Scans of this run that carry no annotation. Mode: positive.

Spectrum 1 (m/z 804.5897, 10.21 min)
	158.963,12
	178.158,11
	184.074,100
	185.080,16
	205.042,13
	206.017,15
	226.953,29
	230.928,11
	279.175,15
	295.167,13
	323.122,13
	352.188,12
	362.942,14
	625.521,14
	743.499,31
	744.431,12
	744.500,19
	744.561,18
	749.506,15
	790.551,16
	802.573,57
	804.584,23

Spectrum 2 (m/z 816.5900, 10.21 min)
	161.128,18
	184.073,100
	226.950,18
	255.150,17
	270.977,29
	394.046,20
	405.307,22
	420.880,17
	435.891,19
	469.926,21
	475.291,20
	622.568,20
	667.386,19
	697.578,19
	730.609,17
	734.528,17
	754.573,19
	757.521,52
	757.576,18
	758.522,21
	759.529,21
	816.585,48

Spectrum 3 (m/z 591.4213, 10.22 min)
	121.106,8
	135.003,8
	142.934,8
	142.951,8
	149.026,12
	245.155,11
	296.186,9
	311.291,37
	312.326,28
	313.330,8
	330.331,9
	388.256,8
	405.115,8
	420.923,8
	443.787,10
	466.856,8
	491.907,8
	499.347,16
	500.351,8
	501.381,14
	589.597,9
	591.417,100

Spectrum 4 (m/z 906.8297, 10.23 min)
	195.092,22
	226.953,55
	326.068,20
	362.930,98
	362.972,26
	364.930,19
	430.913,74
	473.113,21
	498.902,100
	498.973,22
	526.265,20
	566.890,22
	567.891,23
	702.896,26
	742.760,23
	748.495,22
	765.256,22
	767.581,26
	770.582,21
	774.494,21
	775.531,29
	843.677,28

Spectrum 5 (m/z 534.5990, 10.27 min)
	131.085,8
	158.959,6
	184.895,7
	211.055,7
	224.961,6
	266.199,6
	266.933,6
	267.014,6
	270.313,10
	271.325,7
	293.348,7
	298.913,6
	303.120,6
	309.189,6
	363.195,6
	417.173,5
	418.295,5
	531.345,6
	532.347,5
	532.577,5
	532.838,6
	534.596,100

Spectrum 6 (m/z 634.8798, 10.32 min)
	46.924,6
	93.991,5
	118.972,5
	135.015,8
	156.984,5
	158.965,20
	220.140,5
	225.082,6
	226.848,5
	226.951,100
	227.956,11
	228.951,6
	294.940,9
	300.118,5
	305.222,5
	311.296,5
	359.257,5
	362.936,13
	364.933,5
	366.905,6
	379.345,6
	622.995,5

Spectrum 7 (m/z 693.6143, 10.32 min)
	79.047,30
	104.930,26
	123.115,27
	139.031,26
	195.240,35
	200.953,27
	226.952,49
	311.302,27
	333.235,36
	339.874,29
	361.319,45
	362.310,26
	362.919,27
	379.179,31
	379.325,43
	380.328,56
	388.856,27
	397.339,70
	538.613,28
	555.506,35
	691.450,32
	693.612,100

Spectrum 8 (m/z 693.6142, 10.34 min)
	115.088,34
	116.066,22
	215.062,20
	216.924,28
	226.949,35
	228.965,21
	265.249,26
	294.938,32
	304.344,24
	311.294,29
	333.241,22
	361.311,30
	362.919,22
	371.403,23
	379.330,30
	380.330,47
	397.339,100
	398.352,35
	416.885,27
	438.295,25
	675.611,31
	693.616,53

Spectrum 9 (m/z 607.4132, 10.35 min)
	64.992,66
	123.119,73
	132.984,70
	135.003,73
	158.964,70
	159.117,58
	187.146,52
	207.960,66
	228.231,58
	256.184,59
	270.978,70
	283.264,58
	299.271,59
	356.375,62
	381.378,75
	400.898,68
	405.183,73
	488.495,52
	562.541,83
	565.025,52
	589.428,100
	605.505,65

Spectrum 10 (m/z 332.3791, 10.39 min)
	163.113,9
	193.086,8
	197.975,9
	206.237,19
	220.114,14
	220.757,16
	227.265,10
	232.949,12
	240.267,12
	245.203,18
	247.272,16
	257.797,12
	269.183,12
	276.024,11
	297.334,15
	298.345,13
	310.337,14
	311.354,15
	332.377,100

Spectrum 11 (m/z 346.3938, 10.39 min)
	133.101,9
	197.075,11
	209.080,10
	213.242,6
	214.251,7
	235.780,3
	261.155,7
	268.296,8
	289.156,8
	298.344,9
	321.323,4
	338.017,6
	339.261,10
	346.392,100

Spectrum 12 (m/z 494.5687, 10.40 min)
	124.121,12
	136.003,14
	158.965,37
	176.979,14
	189.080,14
	226.950,20
	235.033,15
	240.119,13
	242.287,17
	271.161,14
	282.866,17
	317.101,12
	318.229,16
	331.119,13
	353.123,16
	386.162,13
	407.255,13
	429.210,18
	456.382,14
	491.396,14
	492.538,16
	494.564,100

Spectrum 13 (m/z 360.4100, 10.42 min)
	90.982,2
	120.079,2
	158.963,13
	171.102,2
	188.996,2
	226.949,7
	229.272,2
	232.260,3
	234.266,3
	240.770,3
	248.281,5
	255.293,2
	270.311,2
	275.162,2
	276.904,2
	302.134,3
	302.795,2
	344.199,2
	352.052,2
	358.397,3
	358.884,2
	360.409,100

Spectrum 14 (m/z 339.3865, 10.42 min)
	135.005,6
	174.044,4
	186.220,6
	203.065,4
	213.248,9
	223.208,5
	227.271,4
	227.757,6
	240.261,4
	241.777,5
	255.284,4
	257.947,3
	278.242,4
	284.330,3
	298.347,4
	299.345,4
	336.067,4
	336.943,3
	337.191,4
	337.750,3
	337.874,5
	339.386,100

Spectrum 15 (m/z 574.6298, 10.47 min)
	121.099,5
	140.961,5
	163.152,6
	216.920,5
	243.937,5
	253.137,5
	306.900,6
	326.376,7
	336.290,6
	351.164,5
	369.196,5
	444.349,5
	450.260,5
	457.467,6
	463.300,5
	473.399,5
	489.062,6
	506.327,6
	572.612,7
	572.773,6
	573.130,6
	574.628,100

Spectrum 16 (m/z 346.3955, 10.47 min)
	120.852,6
	186.220,7
	200.142,7
	220.256,9
	233.259,9
	234.265,7
	242.281,6
	248.782,8
	256.238,6
	278.770,11
	298.343,6
	336.319,3
	344.247,5
	344.783,3
	344.871,7
	346.394,100

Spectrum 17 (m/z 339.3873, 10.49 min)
	135.001,9
	165.094,10
	185.130,6
	210.192,7
	213.246,1
	213.266,2
	234.278,9
	241.774,10
	255.302,11
	273.147,3
	291.162,7
	298.348,10
	327.931,4
	328.025,4
	330.888,4
	339.384,100

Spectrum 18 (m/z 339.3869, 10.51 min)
	105.002,35
	128.112,27
	135.006,32
	226.947,11
	227.265,28
	255.284,23
	296.337,32
	298.336,25
	298.364,24
	298.979,24
	337.158,19
	339.387,100

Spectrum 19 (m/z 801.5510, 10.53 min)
	146.982,29
	153.086,20
	208.004,21
	226.949,27
	294.948,21
	311.938,24
	325.056,20
	362.948,19
	389.947,26
	433.010,25
	506.255,27
	530.343,19
	572.506,19
	620.506,19
	621.522,38
	642.895,20
	697.064,21
	743.501,54
	746.512,19
	780.640,25
	799.992,27
	801.547,100

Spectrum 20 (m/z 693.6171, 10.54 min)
	65.971,30
	115.090,26
	117.073,29
	145.097,34
	155.022,38
	184.076,25
	221.225,25
	226.952,46
	237.117,29
	253.165,26
	267.213,28
	303.165,27
	335.244,29
	367.410,30
	367.920,28
	379.330,71
	380.341,43
	397.346,89
	397.391,26
	398.345,28
	415.349,31
	693.615,100

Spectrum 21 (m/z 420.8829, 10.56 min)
	158.962,50
	186.820,26
	216.925,42
	217.932,27
	226.946,100
	226.971,37
	230.776,3
	282.147,12
	298.350,32
	303.182,27
	378.013,24
	390.375,22
	418.420,35
	419.265,27
	419.314,24
	419.382,23

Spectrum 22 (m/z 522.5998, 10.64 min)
	103.017,1
	165.087,1
	226.928,1
	252.228,2
	270.322,2
	298.342,3
	306.285,1
	314.291,1
	345.302,1
	347.152,2
	419.963,1
	439.001,1
	447.447,1
	465.369,1
	467.818,1
	469.880,1
	485.109,1
	506.839,1
	514.020,1
	515.260,1
	520.568,1
	522.594,100

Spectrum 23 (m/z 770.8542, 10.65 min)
	127.830,19
	158.813,17
	158.962,27
	184.071,85
	226.948,100
	294.936,28
	336.919,14
	359.271,18
	362.926,58
	366.408,15
	377.277,13
	381.434,19
	412.897,15
	430.916,63
	432.917,14
	437.202,13
	566.903,14
	603.527,14
	674.782,13
	703.455,15
	766.469,14
	768.583,17

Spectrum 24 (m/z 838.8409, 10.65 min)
	135.012,15
	158.960,15
	184.071,38
	185.127,16
	226.948,74
	256.259,15
	294.947,27
	362.925,65
	363.930,12
	416.985,15
	417.139,15
	430.913,100
	498.902,30
	563.412,14
	567.887,15
	571.851,11
	619.274,11
	660.587,12
	675.425,12
	709.466,13
	767.471,16
	836.661,12

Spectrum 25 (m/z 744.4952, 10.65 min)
	164.005,26
	164.013,23
	164.021,27
	165.085,23
	184.072,69
	185.071,23
	201.161,26
	226.946,26
	253.196,30
	275.970,35
	361.268,35
	461.207,35
	519.477,25
	526.445,24
	539.185,24
	603.467,43
	634.878,29
	675.432,84
	701.456,39
	701.522,27
	702.459,27
	744.495,100

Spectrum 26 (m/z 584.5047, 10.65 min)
	116.106,26
	157.006,26
	158.961,29
	174.936,25
	181.095,22
	213.114,17
	223.097,23
	226.949,22
	240.917,27
	242.946,32
	243.939,26
	263.263,32
	334.343,28
	376.197,17
	382.837,30
	405.144,33
	427.246,33
	499.486,26
	537.833,30
	550.826,19
	570.501,18
	584.499,100

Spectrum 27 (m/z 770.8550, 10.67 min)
	184.070,22
	184.092,10
	185.079,10
	195.014,8
	207.994,12
	226.949,100
	251.143,9
	256.253,9
	270.091,8
	294.939,23
	334.242,9
	362.925,47
	364.922,16
	430.912,24
	430.974,13
	498.137,10
	516.232,8
	565.506,8
	567.887,8
	708.508,9
	715.423,8
	768.573,14

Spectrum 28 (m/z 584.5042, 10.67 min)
	133.087,11
	146.109,12
	158.963,17
	226.950,20
	227.966,13
	242.925,13
	252.965,15
	256.272,15
	268.971,14
	283.270,11
	298.809,11
	300.286,13
	314.312,10
	315.071,12
	328.193,10
	336.285,11
	473.540,12
	501.365,10
	519.264,9
	555.382,11
	574.480,8
	584.499,100

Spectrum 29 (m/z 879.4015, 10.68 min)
	134.853,27
	158.963,100
	184.081,32
	226.948,67
	248.007,37
	270.964,30
	285.108,35
	395.444,29
	430.920,33
	566.873,37
	605.890,32
	670.697,31
	791.679,27
	793.112,27
	805.590,30
	809.569,34
	812.620,98
	813.591,31
	813.649,33
	815.596,30
	876.569,40
	876.694,31

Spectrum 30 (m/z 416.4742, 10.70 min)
	145.102,20
	184.076,20
	208.945,39
	209.814,6
	211.978,9
	298.343,53
	350.285,16
	387.199,31
	413.323,25
	414.342,23
	414.954,33
	416.473,100

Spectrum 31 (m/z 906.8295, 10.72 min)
	135.017,23
	226.950,58
	228.965,23
	237.028,22
	308.892,28
	329.240,22
	362.926,53
	363.920,23
	430.914,100
	431.915,28
	432.916,24
	462.303,24
	498.901,29
	550.623,35
	553.642,23
	566.893,56
	634.886,24
	637.555,23
	709.448,23
	735.591,23
	766.472,23
	775.546,24

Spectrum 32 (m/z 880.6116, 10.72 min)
	145.128,20
	180.874,26
	226.949,23
	312.331,22
	326.204,21
	335.105,20
	336.917,26
	341.231,30
	362.920,20
	406.950,25
	430.909,23
	469.917,23
	498.889,19
	542.180,21
	615.111,20
	812.619,100
	813.609,74
	814.613,33
	815.638,27
	835.595,20
	876.582,32
	877.577,21

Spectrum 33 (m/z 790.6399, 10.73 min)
	158.962,24
	184.073,100
	185.079,26
	245.954,17
	282.281,16
	307.161,17
	362.934,16
	362.976,19
	384.339,16
	394.433,20
	404.975,18
	407.806,19
	589.336,17
	592.546,25
	607.136,16
	610.581,36
	611.576,32
	628.583,35
	728.572,15
	731.501,41
	787.880,15
	788.578,18

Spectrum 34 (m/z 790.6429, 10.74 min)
	98.982,19
	168.084,22
	184.073,100
	208.000,19
	226.948,41
	282.275,28
	283.274,22
	300.294,20
	311.945,19
	379.931,19
	447.933,20
	480.818,27
	584.517,19
	610.579,57
	611.582,57
	628.581,39
	628.591,20
	629.593,44
	630.602,22
	731.486,32
	733.511,25
	788.633,21

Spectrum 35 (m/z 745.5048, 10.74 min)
	120.099,23
	120.966,50
	146.000,50
	164.006,100
	184.071,73
	201.128,25
	216.926,23
	226.951,55
	270.970,40
	273.255,26
	301.059,21
	362.930,22
	381.424,23
	388.948,26
	397.243,22
	603.481,47
	608.421,22
	677.525,23
	701.447,55
	701.514,47
	702.454,43
	703.453,32

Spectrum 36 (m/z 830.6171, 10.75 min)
	147.116,34
	158.958,44
	184.074,41
	202.065,33
	226.952,100
	227.961,38
	254.080,31
	255.973,31
	362.924,40
	363.192,38
	379.902,34
	395.445,39
	396.446,31
	420.880,35
	430.913,32
	488.336,38
	488.868,51
	557.476,34
	624.862,36
	766.480,42
	766.576,37
	769.520,32

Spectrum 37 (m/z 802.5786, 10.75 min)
	133.057,46
	184.072,78
	226.952,49
	294.944,47
	337.936,38
	340.357,56
	378.895,41
	379.918,37
	389.260,45
	447.928,41
	464.182,39
	491.192,44
	566.903,41
	621.510,40
	649.502,43
	654.418,57
	670.276,50
	693.507,41
	743.500,45
	744.500,100
	745.525,56
	800.592,52

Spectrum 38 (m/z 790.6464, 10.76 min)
	90.978,14
	142.934,18
	158.963,14
	184.074,100
	226.953,15
	282.278,16
	294.108,16
	294.948,20
	333.276,17
	336.223,16
	362.920,21
	367.320,16
	430.911,31
	610.583,48
	611.647,17
	628.591,34
	629.601,17
	652.567,15
	684.485,20
	728.559,15
	731.502,25
	788.601,30

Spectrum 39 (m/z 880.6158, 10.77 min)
	152.057,39
	200.950,45
	226.948,73
	265.959,42
	302.137,39
	317.094,39
	320.856,39
	321.211,45
	362.932,40
	430.913,66
	431.925,42
	435.176,43
	542.934,50
	702.888,43
	731.484,42
	766.482,44
	780.838,41
	812.622,100
	813.623,66
	814.635,45
	876.627,51
	877.598,47

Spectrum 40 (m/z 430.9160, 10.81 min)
	90.980,18
	108.942,13
	111.116,15
	113.963,13
	144.831,20
	150.023,10
	158.962,100
	159.971,16
	182.901,10
	184.889,13
	201.119,16
	217.014,13
	226.951,48
	256.276,11
	260.769,6
	261.093,7
	295.115,8
	311.308,8
	312.330,9
	317.158,11
	371.245,11
	429.247,12

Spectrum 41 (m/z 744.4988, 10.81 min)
	66.908,19
	120.967,22
	158.961,34
	164.008,34
	184.072,100
	203.152,20
	226.957,50
	257.184,21
	283.103,22
	289.149,25
	294.944,20
	459.233,21
	461.251,23
	563.544,26
	577.016,19
	675.459,33
	676.462,37
	701.451,63
	702.445,61
	703.453,27
	742.510,38
	744.497,96

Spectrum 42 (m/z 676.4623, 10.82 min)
	142.937,15
	150.094,22
	158.966,25
	200.947,17
	226.951,100
	243.751,18
	270.976,16
	294.937,21
	316.312,15
	321.233,25
	341.319,21
	366.878,15
	379.910,17
	390.921,15
	446.981,19
	502.881,17
	535.816,18
	540.878,23
	577.374,25
	585.445,16
	673.537,17
	676.454,68

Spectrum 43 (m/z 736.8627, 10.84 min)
	158.969,23
	184.068,21
	185.068,23
	226.947,100
	294.939,20
	365.192,19
	381.299,18
	385.275,32
	430.913,22
	466.242,25
	469.921,24
	490.910,27
	496.421,22
	512.341,19
	522.516,18
	532.896,18
	566.890,32
	574.172,27
	592.566,20
	616.537,21
	733.461,24
	733.573,20

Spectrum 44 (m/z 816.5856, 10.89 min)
	184.071,70
	194.806,76
	197.058,61
	205.079,58
	226.950,72
	311.926,49
	389.177,51
	392.185,65
	406.938,100
	408.344,50
	420.878,59
	486.294,53
	517.305,57
	635.542,53
	669.169,54
	680.510,54
	748.772,58
	749.077,72
	756.018,57
	757.510,54
	802.208,61
	812.698,54

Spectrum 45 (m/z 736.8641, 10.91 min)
	184.074,42
	211.969,37
	226.951,87
	227.955,41
	239.155,55
	264.922,39
	338.156,50
	362.923,100
	378.272,44
	395.453,49
	403.447,41
	430.911,44
	465.233,40
	467.110,36
	482.268,37
	529.033,51
	530.068,40
	566.886,33
	604.908,32
	613.558,37
	666.497,32
	734.619,57

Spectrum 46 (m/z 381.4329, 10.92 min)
	107.975,5
	158.967,5
	173.019,6
	208.058,6
	227.088,5
	229.851,4
	255.287,6
	255.793,7
	256.260,5
	270.314,4
	271.752,5
	283.258,5
	298.350,5
	308.977,7
	339.156,4
	376.839,2
	377.090,5
	379.276,2
	379.411,3
	381.433,100

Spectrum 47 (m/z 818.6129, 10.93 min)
	120.966,15
	158.959,16
	184.072,45
	221.157,23
	226.952,50
	381.926,19
	406.891,17
	406.951,16
	420.879,15
	550.605,16
	558.859,17
	620.868,16
	655.555,16
	681.545,17
	748.535,17
	749.504,17
	755.503,16
	757.510,18
	804.561,27
	816.521,15
	816.584,15
	818.604,100

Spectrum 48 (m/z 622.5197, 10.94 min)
	123.044,37
	158.962,39
	212.245,30
	216.921,100
	226.953,75
	227.121,25
	275.116,30
	293.196,34
	339.317,31
	353.906,29
	362.928,30
	389.245,28
	419.953,27
	468.866,25
	533.270,25
	535.422,30
	558.347,31
	591.875,36
	610.410,27
	616.420,27
	619.361,31
	622.523,67

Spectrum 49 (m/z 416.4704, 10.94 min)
	149.136,29
	173.201,4
	202.904,9
	282.061,24
	284.015,7
	336.772,16
	347.174,26
	347.232,18
	358.990,18
	376.291,22
	376.318,9
	413.724,15
	414.307,38
	414.934,18
	416.474,100

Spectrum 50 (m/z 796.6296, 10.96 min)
	173.132,30
	184.071,100
	207.136,24
	214.808,25
	226.957,34
	255.984,27
	257.070,30
	257.230,22
	275.250,23
	292.272,27
	342.326,24
	345.341,24
	362.926,23
	395.945,27
	440.401,22
	523.304,22
	531.168,22
	561.477,22
	600.525,25
	663.454,29
	663.497,32
	778.633,30

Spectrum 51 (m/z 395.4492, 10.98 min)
	123.935,4
	158.972,7
	169.863,5
	196.080,4
	243.292,3
	255.980,7
	263.132,6
	269.311,11
	270.314,6
	294.139,4
	298.343,6
	301.343,8
	311.867,6
	330.674,2
	331.184,5
	387.379,1
	393.210,7
	393.253,5
	395.448,100

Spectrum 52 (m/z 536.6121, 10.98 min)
	132.989,35
	140.921,6
	158.185,13
	198.079,24
	226.948,54
	256.260,9
	264.308,24
	274.275,21
	285.297,22
	298.920,15
	301.081,26
	307.342,19
	352.757,16
	460.407,24
	464.260,12
	474.876,20
	476.876,20
	495.253,23
	517.527,7
	534.294,26
	534.487,21
	536.610,100

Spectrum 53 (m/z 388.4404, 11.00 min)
	149.021,9
	221.142,3
	228.884,5
	254.068,7
	259.973,5
	262.255,7
	262.293,15
	299.973,9
	315.195,6
	320.215,4
	341.191,7
	349.953,5
	372.319,7
	379.930,3
	382.100,8
	386.111,7
	388.440,100

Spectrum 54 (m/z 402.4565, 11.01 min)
	168.073,5
	200.953,11
	222.866,8
	258.094,10
	285.246,4
	291.277,11
	299.354,9
	313.199,10
	329.196,7
	343.192,14
	357.145,9
	398.989,9
	400.229,8
	400.385,5
	400.444,11
	400.850,6
	400.922,6
	402.456,100

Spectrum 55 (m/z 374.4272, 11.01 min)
	175.147,8
	233.116,8
	235.130,9
	249.108,8
	298.346,7
	305.128,3
	305.152,14
	351.734,11
	359.151,10
	372.168,15
	374.427,100

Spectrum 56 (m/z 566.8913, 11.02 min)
	146.107,5
	158.963,23
	183.211,4
	198.102,5
	226.004,6
	226.950,100
	284.300,5
	298.345,9
	298.917,5
	300.363,4
	301.895,4
	305.347,6
	308.889,5
	388.374,5
	539.492,5
	563.386,6
	563.612,7
	564.472,6
	564.642,40
	564.727,7
	565.143,7
	565.349,5

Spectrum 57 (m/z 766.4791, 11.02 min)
	167.983,13
	172.854,11
	184.073,27
	185.090,11
	185.992,11
	191.107,11
	213.091,11
	226.950,62
	227.955,11
	279.076,22
	341.187,11
	362.924,100
	370.223,11
	387.434,16
	430.912,26
	483.811,15
	499.906,13
	563.556,15
	703.495,13
	707.505,11
	763.551,12
	766.470,94

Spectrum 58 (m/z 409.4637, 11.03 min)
	135.110,30
	270.307,30
	276.308,27
	291.091,17
	298.370,23
	300.922,14
	305.890,15
	343.142,27
	343.204,25
	344.125,30
	348.140,7
	352.395,25
	393.356,26
	405.103,7
	407.155,32
	409.463,100

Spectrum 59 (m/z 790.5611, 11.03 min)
	158.969,27
	184.071,100
	185.083,29
	185.103,25
	186.081,24
	206.017,23
	226.954,49
	227.952,28
	347.154,22
	374.926,22
	379.914,40
	388.425,24
	389.315,24
	415.250,29
	515.904,30
	585.451,22
	731.489,75
	735.498,23
	741.438,25
	788.545,34
	788.651,25
	790.559,64

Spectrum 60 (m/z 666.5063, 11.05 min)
	134.026,8
	226.949,29
	256.952,10
	312.304,8
	342.799,9
	362.921,12
	430.907,9
	430.933,9
	465.212,7
	496.321,8
	532.908,7
	587.861,8
	598.515,100
	598.603,7
	599.524,40
	599.682,9
	600.519,11
	600.574,8
	602.862,7
	627.143,7
	663.427,12
	663.898,9

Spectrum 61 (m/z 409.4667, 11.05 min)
	121.957,19
	158.960,20
	195.099,17
	202.986,21
	221.077,13
	226.945,21
	228.951,13
	270.311,21
	270.337,19
	277.146,19
	298.345,36
	365.224,19
	366.418,13
	369.127,18
	371.155,11
	391.245,8
	393.219,13
	407.040,7
	407.453,14
	409.464,100

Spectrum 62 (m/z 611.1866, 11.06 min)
	109.107,48
	135.001,46
	135.124,45
	159.153,57
	185.123,53
	200.949,79
	207.981,49
	221.088,80
	244.923,45
	248.990,64
	296.334,56
	308.212,61
	311.291,100
	328.966,49
	355.069,98
	355.100,45
	357.056,56
	362.932,48
	415.032,76
	420.259,48
	556.699,47
	609.509,48

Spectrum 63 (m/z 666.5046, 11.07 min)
	158.964,22
	158.987,19
	164.007,45
	207.101,18
	208.986,19
	225.120,31
	226.949,100
	270.982,18
	295.147,24
	357.202,20
	362.927,35
	445.231,18
	451.295,18
	465.223,20
	515.061,18
	555.362,20
	598.516,97
	599.524,82
	600.539,37
	603.106,20
	663.492,20
	664.506,19

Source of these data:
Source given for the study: Bryozoan and Tunicates
Acquired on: maXis
Preparation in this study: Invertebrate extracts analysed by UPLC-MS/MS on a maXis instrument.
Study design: Extracts of bryozoan and tunicate invertebrates from a reef were profiled by UPLC-MS/MS for molecular networking.
Material: invertebrate extract (bryozoan or tunicate)
Method: UPLC-MS/MS, maXis
Data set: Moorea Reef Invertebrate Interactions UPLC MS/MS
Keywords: SILAC, Yeast
MassIVE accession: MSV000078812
